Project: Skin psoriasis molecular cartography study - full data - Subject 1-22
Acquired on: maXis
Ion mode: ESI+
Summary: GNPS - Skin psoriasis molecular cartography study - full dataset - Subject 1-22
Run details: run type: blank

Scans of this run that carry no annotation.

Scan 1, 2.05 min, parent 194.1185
194.1194 100
135.0475 13
153.0535 7

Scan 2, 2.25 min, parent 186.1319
163.1139 100
186.1301 61
181.1254 30
164.1199 26
146.1098 20
181.9482 13
181.9771 13
75.0278 9
138.0643 8
184.1737 3
165.7965 3

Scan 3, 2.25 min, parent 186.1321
163.1157 100
186.1311 59
181.1201 19
127.0950 14
169.0838 12
128.9536 7
107.0576 7

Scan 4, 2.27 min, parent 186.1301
186.1301 100
163.1178 71
181.1287 30
164.1126 17
85.0477 12
181.9598 11
145.1045 10
124.9546 10
103.0556 9
97.9699 9
135.0794 8
127.0902 7
181.0132 6
182.1225 6
93.0348 2

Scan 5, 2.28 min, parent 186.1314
186.1299 100
163.1142 88
181.1221 30
164.1145 20
145.1012 9
134.0107 8
125.0630 8
182.1341 7
140.9948 7
125.0327 7
165.1060 7
179.9611 6
99.0594 4
163.1726 2
171.1211 2

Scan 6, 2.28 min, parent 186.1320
163.1143 100
186.1307 90
181.1271 67
145.1044 49
127.0951 17
164.1184 12
164.1019 11
77.0048 9
165.1091 7
123.0877 6
146.1051 5
176.0851 5
177.0193 4
102.9712 2

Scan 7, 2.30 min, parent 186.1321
163.1140 100
186.1300 54
181.1271 49
164.1173 15
145.1053 13
127.1024 9
93.0359 8
182.1004 7
89.0429 6
103.0606 6
87.0257 5
147.9682 5
139.0687 5
165.1178 4
179.9839 4

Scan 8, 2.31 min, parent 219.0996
219.0985 100
187.0008 21
201.0835 20
202.1181 20
207.0229 18
183.0999 15
208.0529 13
177.0786 13

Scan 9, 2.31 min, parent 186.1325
186.1326 100
163.1142 99
164.1187 32
145.1031 20
181.1318 12
93.0376 12
127.0915 9
83.0858 8
103.0466 8
99.0611 7

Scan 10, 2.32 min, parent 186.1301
163.1149 100
186.1301 67
181.1265 15
164.1164 15
127.0928 10
107.0494 4
145.1070 4
168.0536 3
146.9571 3
169.0898 3
165.1034 3
103.0584 3
146.1048 2

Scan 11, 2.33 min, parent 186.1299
186.1291 100
163.1170 65
181.1259 30
145.1029 20
164.1189 9
127.0935 8
77.0020 7
121.0663 7
135.9430 5
167.0693 5
167.7931 3
93.0347 3

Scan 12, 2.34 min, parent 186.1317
163.1154 100
186.1314 68
181.1244 21
145.1040 15
164.1200 14
99.0616 9
75.0351 4
121.0620 4
81.0017 4
177.1258 3
127.0925 3
165.1142 3
182.1291 3
135.0830 3
161.1002 3
166.1181 3
109.0526 3
146.1057 2

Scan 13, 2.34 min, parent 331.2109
331.2111 100
307.2088 41
329.1466 17
329.1934 15
153.0033 14
315.1985 14
211.0710 12
171.0082 11
218.0516 11
247.0219 10
213.1222 10
292.8106 10
310.2156 8
290.1430 5
172.0114 3

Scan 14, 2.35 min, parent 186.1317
163.1142 100
186.1329 85
181.1233 51
99.0628 10
145.1036 8
162.9342 7
127.0988 6
129.9743 6
181.0613 5
183.1309 5
161.9993 4
182.1167 4
146.1111 4
95.0868 3
100.0647 3

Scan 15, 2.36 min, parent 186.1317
163.1142 100
186.1317 66
181.1279 26
145.1042 20
164.1210 13
121.0677 4
127.0945 4
93.0417 3
99.0640 3

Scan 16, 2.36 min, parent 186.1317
163.1147 100
186.1318 79
181.1256 36
164.1197 10
145.1021 9
146.1083 5
107.0872 4
167.9803 4
126.0550 4
107.0518 3
85.1020 3
162.1010 3
182.1312 2
181.9495 2
158.0125 2

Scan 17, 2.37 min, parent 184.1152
184.1167 100
161.0992 25
162.1057 14
163.1133 10
155.0442 10
159.9729 7
179.1070 6
181.1308 6
115.0602 5
110.0361 5
127.0388 5
180.1143 5
81.0699 4
143.0821 4
77.0015 4
165.0898 3
173.0784 3
160.0747 2

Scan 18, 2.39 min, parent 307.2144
307.2102 100
223.1249 36
171.0141 25
305.2001 20
152.9980 13
239.1147 11
121.0153 10
173.0983 9
137.0110 9
154.0107 9
174.0126 8
220.9697 8
271.0577 7
139.0281 6
172.0097 6
287.2079 5
224.1183 5

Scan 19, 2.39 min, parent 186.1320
163.1144 100
186.1305 72
181.1249 29
164.1163 14
127.0894 9
145.1061 7
182.1320 7
107.0512 7
121.0697 4
93.0368 3
97.0544 2
89.0436 2

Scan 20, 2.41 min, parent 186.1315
163.1147 100
186.1307 73
181.1252 46
164.1167 12
127.0897 8
145.1062 7
165.1124 3
182.1385 3
103.0643 3
125.0970 3
162.1013 2
139.0738 2
146.1110 2

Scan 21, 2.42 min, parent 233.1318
233.1344 100
117.0734 30
191.0868 26
178.0780 20
91.0525 19
204.0972 10
176.9715 5

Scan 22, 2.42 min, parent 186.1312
163.1157 100
186.1313 79
181.1275 29
145.1032 14
127.0938 11
164.1186 11
182.1284 5
99.0619 4
128.1000 2
97.0445 2

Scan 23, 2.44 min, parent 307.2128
307.2121 100
171.0143 14
224.1166 12
239.1148 9
172.0174 9
171.9919 8
223.1181 7
121.0098 5
138.0081 5
305.1938 5
137.0059 4
289.1944 4
263.1306 4
173.0136 4
162.0055 4
225.1156 4
300.0630 4
152.9998 4

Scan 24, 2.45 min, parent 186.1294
163.1149 100
186.1306 89
181.1276 30
145.1022 15
164.1181 13
127.0918 13
99.0625 6
182.1194 3
165.1096 2

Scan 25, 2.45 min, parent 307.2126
307.2113 100
239.1182 13
153.0046 12
223.1186 11
171.0120 10
224.1175 9
137.0121 8
289.2045 6
172.0141 6
173.0092 5
246.1536 5
213.0866 5
167.0937 4
267.7477 4
259.1411 4
155.0220 3
271.1484 3
191.1824 3

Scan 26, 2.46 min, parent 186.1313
163.1157 100
186.1308 82
181.1259 37
164.1175 20
127.0935 14
145.1036 13
146.1085 5
182.1231 4
97.0542 3
99.0665 3
75.0265 3
85.1002 3
77.0077 3
95.0405 3
137.1322 2
165.1155 2
111.0816 2
121.0671 2

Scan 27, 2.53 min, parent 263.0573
263.0602 100
191.1413 15
225.0462 14
223.0646 14
107.0834 11
199.0763 8
163.1179 5

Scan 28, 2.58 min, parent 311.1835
311.1846 100
255.1283 35
209.1154 27
237.1154 20
191.1060 20
293.1793 19
208.0385 17
275.1997 17
171.1065 16
107.0872 15
256.0977 14
93.0692 13
193.1201 12
291.1836 12
117.0897 12
277.2083 12
309.1956 12
294.1736 11

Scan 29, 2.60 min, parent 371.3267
268.2680 100
371.3292 25
269.2671 18
183.0943 8
169.0360 7
369.1791 5
323.1262 4
337.1467 4
353.1843 3
287.8750 2
288.6861 2

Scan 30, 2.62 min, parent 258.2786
258.2784 100
167.0677 15
114.0877 12

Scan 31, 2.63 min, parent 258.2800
258.2802 100
241.0796 15
237.1981 10
223.1620 7

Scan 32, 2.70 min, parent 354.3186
331.3044 100
354.3207 84
313.2930 63
332.3021 38
131.0913 18
315.1457 13
95.0150 11
97.1020 11
295.2202 11
111.1137 11
209.0813 11
129.0770 10
229.0508 9
251.2807 9
296.2905 9
293.2720 9
105.0308 8
312.1893 8

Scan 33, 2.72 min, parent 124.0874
124.0874 100
84.0401 7

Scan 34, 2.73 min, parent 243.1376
200.1263 100
108.0795 81
207.1805 72
95.0857 23

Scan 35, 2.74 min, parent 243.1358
243.1376 100
83.0880 15
226.0615 9
226.2155 8
144.0786 7
207.1726 7
225.0889 7
193.1965 6

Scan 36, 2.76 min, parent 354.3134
331.3012 100
354.3179 87
332.3095 35
117.0753 20
131.0867 15
313.2899 13
147.0826 13
295.2795 11
101.0427 10
164.1486 10
349.3083 9
161.0993 9
99.0659 8
263.2355 8
201.1588 8
115.0559 7
145.1067 7
338.3190 7

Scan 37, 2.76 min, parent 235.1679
235.1712 100
163.0779 12
179.1076 11
86.0933 11
183.1175 11

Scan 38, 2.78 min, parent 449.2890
449.2890 100
337.1591 13
286.0795 11
269.0233 11
249.1482 11
447.2705 9
217.1040 7
365.1305 7
391.1880 6
391.2802 6
410.1201 5
447.7804 5

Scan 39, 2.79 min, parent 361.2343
361.2342 100
163.0789 25
168.9427 14
121.1015 11
327.2609 11
285.1506 10
248.1036 10
327.2876 9
164.0761 9
345.1590 9
265.1394 5
204.7930 5

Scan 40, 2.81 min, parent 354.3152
331.3042 100
354.3192 73
313.2878 20
147.0813 15
332.3056 14
95.0157 12
99.0613 10
117.0705 9
349.3189 8
85.0993 7
111.1183 6
127.0920 6
303.2759 6
101.0375 5
335.2929 5
98.1038 5
149.0940 4
277.2906 4

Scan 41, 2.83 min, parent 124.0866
124.0857 100
83.0593 5

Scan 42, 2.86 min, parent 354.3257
331.3015 100
117.0732 25
332.3031 24
313.2871 22
99.0619 17
131.0858 12
95.0159 11
352.1297 10
149.1067 10
115.0558 9
281.2518 8
333.2935 7
187.1538 7
269.2503 7
233.1183 7
349.3417 7
194.0855 6
217.2005 6

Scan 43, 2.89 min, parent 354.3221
354.3186 100
331.3017 90
313.2921 33
332.3054 21
349.3130 12
147.0830 10
143.0917 5
257.1973 5
122.0662 5
157.8410 5
131.0949 5
205.0907 5
135.0836 4
97.0439 4
336.3036 4
102.0457 4
295.2860 4
322.2972 4

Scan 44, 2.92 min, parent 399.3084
399.3069 100
397.2591 9
296.2971 7
306.2768 6
339.1172 5
101.0549 5
197.1840 4
397.2049 4
259.1358 4
396.9374 2

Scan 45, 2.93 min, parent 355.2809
355.2812 100
331.2995 59
332.3083 52
333.3031 27
313.2925 18
131.0877 17
95.0187 14
167.1273 13
331.2576 12
99.0628 11
103.0547 11
89.0417 11
111.1213 9
113.0845 9
183.1586 9
199.0925 8
131.0628 7
350.3260 7

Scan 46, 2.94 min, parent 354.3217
354.3192 100
331.3023 75
332.3046 25
117.0756 14
314.2933 13
313.2955 12
95.0114 9
257.2264 8
127.1002 8
333.3003 7
86.1055 7
193.2003 7
321.3049 7
89.0460 7
98.1062 7
115.0560 7
352.1741 7
101.0390 6

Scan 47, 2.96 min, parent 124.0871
124.0871 100
124.0370 11
123.0893 7
124.3952 1

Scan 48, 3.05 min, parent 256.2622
256.2637 100
179.0996 4

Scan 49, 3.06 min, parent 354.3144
354.3181 100
331.3029 87
332.3041 27
349.3106 18
313.2907 12
95.0105 11
99.0589 9
131.0891 8
135.0882 5
253.2393 5
352.3156 5
212.2464 5
79.0199 5
264.2539 5
314.2956 5
97.1043 4
99.0758 4
159.1206 4

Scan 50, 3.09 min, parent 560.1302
560.1319 100
385.1755 20
223.0629 19
409.0616 17
260.0885 15
284.0508 15
228.0433 14
355.0675 14
194.0575 13
359.0615 13
286.0174 13
269.9962 13
389.1918 12
414.4213 11
287.0142 11
557.2744 11
372.1053 10
373.1541 9

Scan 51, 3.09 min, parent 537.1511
371.1027 100
285.0078 50
355.0673 35
299.0621 29
223.0612 23
356.0705 20
373.0951 19
267.0011 16
225.0357 15
248.9946 14
283.0422 14
227.0398 13
303.0255 12
359.0260 12
210.1461 12
101.0624 11
465.2737 10
223.1525 10

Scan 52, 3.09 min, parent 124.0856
124.0865 100
124.0359 13
123.0934 3
124.1931 1

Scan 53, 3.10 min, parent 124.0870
124.0860 100
124.0362 12
123.0937 2

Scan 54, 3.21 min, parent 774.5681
270.2432 100
628.5142 70
629.5152 26
252.2330 22
117.0912 14
271.2462 9
288.2573 8
440.3697 8
630.5336 7
115.0740 7
289.2626 6
153.1307 6
171.1380 5
253.2310 5
194.0443 5
233.1763 4
205.1503 4
397.1828 4

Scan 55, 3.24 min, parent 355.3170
331.3033 100
332.3061 24
355.3216 19
313.2891 18
349.3098 12
333.3018 6
79.0225 6
113.0782 6
285.2618 5
117.0779 5
147.0818 5
145.1032 4
97.0979 4
179.1007 4
281.1361 4
95.0137 3
315.2961 3
253.2922 3

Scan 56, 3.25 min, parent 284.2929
284.2963 100
177.1164 11
238.1493 8
182.0670 8
267.1564 7
183.0708 4
256.0854 4
265.2191 3

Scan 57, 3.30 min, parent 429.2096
429.2112 100
317.0854 11
427.2321 6
204.9536 5
413.2519 5
427.3787 4
427.1823 4
333.0717 3
369.1533 3
155.0238 3
318.0785 3
407.2934 3
143.0804 3
383.3401 3
427.2979 2
427.4060 2
209.0662 2
426.2749 2

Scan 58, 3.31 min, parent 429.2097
429.2119 100
317.0871 18
324.3242 9
427.2291 8
179.1024 5
132.1040 4
254.0944 4
345.3506 4
375.2087 4
170.0329 4
325.3211 3
427.3066 3
182.1048 3
384.0229 2
315.0892 2
238.9996 2
295.1518 2
219.1718 2

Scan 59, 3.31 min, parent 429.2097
429.2109 100
317.0848 6
197.0767 4
295.1543 4
212.0358 4
324.3163 3
169.0334 3
427.3035 3
123.0387 3
427.2245 3
221.1056 3
427.3487 3
179.1442 3
367.3141 3
183.1176 3
385.2342 3
387.0952 3
427.1882 3

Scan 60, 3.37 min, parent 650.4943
650.4969 100
462.3517 17
292.2237 10
648.3279 8
463.3621 6
173.0828 6
293.2324 6
381.2593 5
169.0368 4
193.0449 4
403.7523 4
259.1678 4
382.2829 4
115.0739 4
257.1301 4
415.2255 3
229.1459 3
357.1933 3

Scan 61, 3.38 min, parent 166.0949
166.0978 100
124.0886 30

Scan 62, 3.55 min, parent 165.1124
165.1133 100
124.0849 88
125.0735 48
135.0560 23
107.0611 21
148.0879 11

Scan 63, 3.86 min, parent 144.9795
121.9666 100
104.0449 30
85.0370 6
123.9608 6
108.1040 2

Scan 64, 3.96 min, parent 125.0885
125.0848 100
83.0592 7
97.0778 5
96.9353 5

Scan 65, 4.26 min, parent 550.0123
115.9583 100
133.9714 75
166.9396 41
404.9373 31
321.9317 30
117.9645 26
131.9759 26
250.9184 25
186.0362 23
454.9868 23
352.8545 22
454.9449 22
396.0839 21
198.9881 21
528.0201 20
292.9135 20
508.9976 20
165.9456 19

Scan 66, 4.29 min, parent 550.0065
115.9610 100
526.9905 64
113.9631 57
247.9292 56
228.9130 53
319.9380 48
320.9122 45
321.9350 44
218.8746 38
265.8553 37
299.9211 37
308.9149 36
256.9267 35
461.7441 35
508.9834 35
250.9113 35
320.9416 35
470.6843 33

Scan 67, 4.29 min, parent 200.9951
177.9796 100
159.9672 41
178.9783 38
132.9729 24
163.8923 24
176.9781 19
172.8583 16
116.9748 14
160.9679 12
179.9836 8
178.0613 5

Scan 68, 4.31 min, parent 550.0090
115.9601 100
133.9711 61
526.9946 57
151.9897 32
319.9309 25
321.9247 22
508.9856 17
384.9560 17
95.0066 17
246.9317 17
133.0867 16
236.9607 16
264.9259 15
118.9231 15
545.9523 15
527.9922 14
515.4525 14
182.9598 13

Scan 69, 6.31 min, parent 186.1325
163.1145 100
186.1299 82
181.1239 30
107.0557 18
97.9896 15
99.0819 15
159.9701 11
125.0965 9
145.1129 8
146.1025 8
128.9539 8
158.0098 6
169.9774 4

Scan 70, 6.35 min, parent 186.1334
163.1167 100
181.1263 32
186.1310 26
167.0986 13
182.1172 11
99.0578 10
127.0937 10
177.0269 8
140.9972 7
181.9693 4

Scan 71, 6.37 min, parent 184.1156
184.1146 100
161.0993 34
163.1194 27
162.1019 21
95.0189 16
125.0854 14
125.0610 14
141.9583 11
143.9947 9
113.9592 8
124.0892 8
159.9663 7
97.0469 6

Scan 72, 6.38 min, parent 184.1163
184.1163 100
161.0978 33
163.1151 19
75.0250 13
179.1033 12
145.1038 12
79.0208 12
101.0039 12
174.9750 10
177.9817 10
138.0929 9
131.9749 8
161.9457 7
160.9707 6

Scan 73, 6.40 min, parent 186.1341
163.1147 100
186.1325 93
181.1254 52
127.0959 9
101.9379 9
117.0705 8
165.1151 8
77.0074 8
98.0425 8
94.0350 7
145.1168 7
167.1038 7
121.0728 7
95.0194 7
99.0600 6

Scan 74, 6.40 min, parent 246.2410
154.0683 100
124.0910 63
188.0686 53
